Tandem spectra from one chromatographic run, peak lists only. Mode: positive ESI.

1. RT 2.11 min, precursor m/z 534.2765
{244.9981: 6, 321.0282: 5, 377.0932: 23, 433.1550: 100, 474.2643: 4, 475.2670: 15, 489.2190: 6, 534.2753: 62}

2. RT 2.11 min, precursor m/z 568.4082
{184.0735: 14, 492.3473: 6, 510.3558: 100, 568.4094: 11}

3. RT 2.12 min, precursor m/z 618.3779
{88.1137: 24, 477.3596: 2, 499.1485: 1, 531.2725: 2, 559.1683: 9, 618.3797: 100}

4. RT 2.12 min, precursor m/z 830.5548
{252.2683: 2, 282.2803: 60, 300.2897: 29, 531.2740: 7, 830.5570: 100}

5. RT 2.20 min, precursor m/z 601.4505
{345.2099: 100, 601.4533: 22}

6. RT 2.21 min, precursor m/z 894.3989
{521.1401: 8, 594.1707: 17, 638.1589: 100, 656.1703: 9, 894.3990: 99}

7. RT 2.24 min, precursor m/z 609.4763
{184.0728: 9, 293.1743: 8, 295.1935: 100, 351.2230: 9, 352.2297: 15, 353.2359: 22, 429.1328: 5, 446.2032: 3, 468.3356: 8, 468.3759: 8, 479.2669: 10, 510.3543: 3, 549.4069: 16, 551.4343: 79, 573.4080: 4, 591.3195: 4, 591.3975: 4, 609.4780: 28}

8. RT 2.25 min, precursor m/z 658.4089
{146.9814: 1, 184.0716: 1, 284.2995: 1, 302.3069: 1, 351.2286: 3, 352.2265: 1, 402.2366: 1, 453.3586: 1, 475.3378: 17, 499.3460: 2, 517.3929: 2, 518.3295: 1, 571.2964: 2, 594.1750: 1, 597.3193: 1, 598.2934: 4, 599.3303: 22, 617.1624: 1, 622.3683: 1, 638.1627: 1, 640.3517: 1, 640.3777: 1, 640.4034: 1, 658.4000: 100}

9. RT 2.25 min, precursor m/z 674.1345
{521.1432: 8, 555.1658: 5, 557.1688: 4, 594.1643: 11, 614.1794: 100, 615.3438: 3, 616.1755: 33, 636.1725: 3, 638.1615: 31, 674.1352: 44}

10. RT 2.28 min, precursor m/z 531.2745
{117.0722: 2, 119.0862: 44, 133.0653: 11, 235.1519: 3, 243.1030: 4, 263.1299: 5, 277.1083: 2, 307.1181: 2, 397.2001: 11, 411.1832: 10, 427.2585: 2, 471.2749: 4, 472.1159: 1, 472.2864: 9, 472.3069: 4, 531.2754: 100}

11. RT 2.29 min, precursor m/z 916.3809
{546.3419: 2, 615.1590: 3, 616.1756: 16, 617.1829: 26, 634.1808: 5, 660.1393: 35, 678.1602: 6, 856.6547: 9, 898.4867: 3, 916.3848: 100}

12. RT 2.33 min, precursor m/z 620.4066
{132.1401: 1, 184.0704: 4, 185.0989: 10, 313.2802: 2, 321.2097: 3, 336.1805: 1, 337.1890: 3, 338.1907: 1, 338.2376: 1, 409.3857: 2, 409.4006: 1, 461.3640: 1, 479.3321: 4, 479.3679: 10, 517.3307: 1, 526.2906: 1, 546.3425: 2, 560.3450: 1, 562.3331: 1, 576.4210: 21, 602.3605: 1, 620.4008: 100}

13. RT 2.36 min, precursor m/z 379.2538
{319.2084: 4, 321.2110: 100, 338.1927: 8}

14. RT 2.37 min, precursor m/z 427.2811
{85.0318: 1, 306.2320: 1, 307.2179: 5, 307.2344: 2, 324.3257: 13, 367.2021: 2, 367.2224: 3, 369.0924: 1, 427.2843: 100}

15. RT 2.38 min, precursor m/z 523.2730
{59.0630: 16, 104.1122: 10, 124.9982: 4, 184.0726: 76, 185.0752: 23, 341.3055: 5, 403.1951: 7, 403.2173: 18, 441.1291: 16, 446.2739: 4, 460.2172: 12, 463.2167: 28, 463.2441: 6, 485.0947: 6, 505.3604: 17, 506.3540: 9, 523.2759: 100}

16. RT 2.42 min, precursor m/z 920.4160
{521.1410: 6, 594.1692: 12, 638.1580: 89, 656.1693: 6, 920.4120: 100}

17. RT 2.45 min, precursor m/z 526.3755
{86.0980: 1, 104.1084: 4, 105.1100: 1, 125.0011: 1, 184.0742: 16, 185.0772: 8, 186.0787: 5, 343.3155: 1, 449.2993: 1, 465.2400: 1, 506.3652: 1, 508.3680: 13, 524.6982: 1, 526.3785: 100}

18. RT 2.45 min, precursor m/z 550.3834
{125.0016: 1, 184.0739: 35, 487.2866: 2, 490.2904: 4, 491.2912: 11, 506.3577: 1, 532.3784: 3, 533.2750: 3, 533.2968: 2, 550.3796: 100}

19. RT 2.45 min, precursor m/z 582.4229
{184.0744: 13, 506.3632: 9, 524.3721: 100, 582.4260: 12}

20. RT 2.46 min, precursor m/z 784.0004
{184.0744: 7, 506.3665: 7, 524.3718: 100, 525.3773: 6, 543.3484: 7, 784.0040: 30}

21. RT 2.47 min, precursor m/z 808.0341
{487.2774: 23, 546.3547: 100, 547.3649: 4, 808.0337: 18}

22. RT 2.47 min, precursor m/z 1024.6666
{184.0718: 4, 524.3688: 100, 525.3780: 4, 546.3503: 11, 982.5931: 7, 1024.6581: 49}

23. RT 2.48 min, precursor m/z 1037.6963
{184.0736: 5, 487.2822: 5, 506.3542: 3, 524.3714: 99, 525.3741: 7, 546.3531: 69, 547.3563: 7, 797.0376: 7, 1027.6721: 51, 1028.6503: 4, 1037.6953: 100}

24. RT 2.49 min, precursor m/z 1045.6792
{184.0730: 4, 506.3631: 4, 522.3528: 9, 524.3699: 100, 525.3743: 4, 563.3322: 4, 564.3293: 9, 805.0271: 9, 982.5840: 3, 984.5856: 4, 1043.6418: 4}

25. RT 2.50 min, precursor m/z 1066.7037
{104.1074: 1, 428.3745: 4, 429.3745: 4, 430.3146: 1, 430.3808: 2, 482.3183: 1, 506.3524: 1, 524.3740: 11, 655.1716: 1, 784.0036: 2, 805.0186: 2, 982.5880: 2, 1043.5879: 1, 1043.6324: 8, 1044.6583: 1, 1047.7306: 7, 1066.7042: 100}

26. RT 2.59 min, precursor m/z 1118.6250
{341.3059: 13, 464.3156: 16, 482.3253: 100, 1118.6245: 88}

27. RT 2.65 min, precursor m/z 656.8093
{337.0256: 3, 525.1834: 11, 526.1848: 5, 527.1864: 8, 581.2418: 36, 582.2402: 7, 583.2462: 33, 584.2534: 5, 637.3043: 99, 638.3095: 7, 639.3133: 100, 640.3144: 16, 654.3304: 17, 656.8119: 27}

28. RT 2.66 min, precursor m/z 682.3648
{393.0903: 1, 525.1785: 3, 581.2418: 13, 622.1871: 1, 637.3057: 24, 682.3636: 100}

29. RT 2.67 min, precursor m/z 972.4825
{581.2446: 14, 616.1795: 11, 637.3075: 100, 638.3151: 5, 654.3328: 26, 972.4812: 25}

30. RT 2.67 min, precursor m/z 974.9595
{581.2420: 14, 637.3054: 100, 638.3036: 7, 638.3315: 3, 639.3145: 6, 654.3358: 16, 655.3427: 3, 659.2812: 76, 704.5450: 3, 966.4474: 5, 974.9690: 64}

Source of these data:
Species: Mus musculus
Treatment: 5% ethanol diet, 10 days
Genotype: control (shLacz adenovirus)
Material: liver tissue (pooled)
Method: positive mode
Data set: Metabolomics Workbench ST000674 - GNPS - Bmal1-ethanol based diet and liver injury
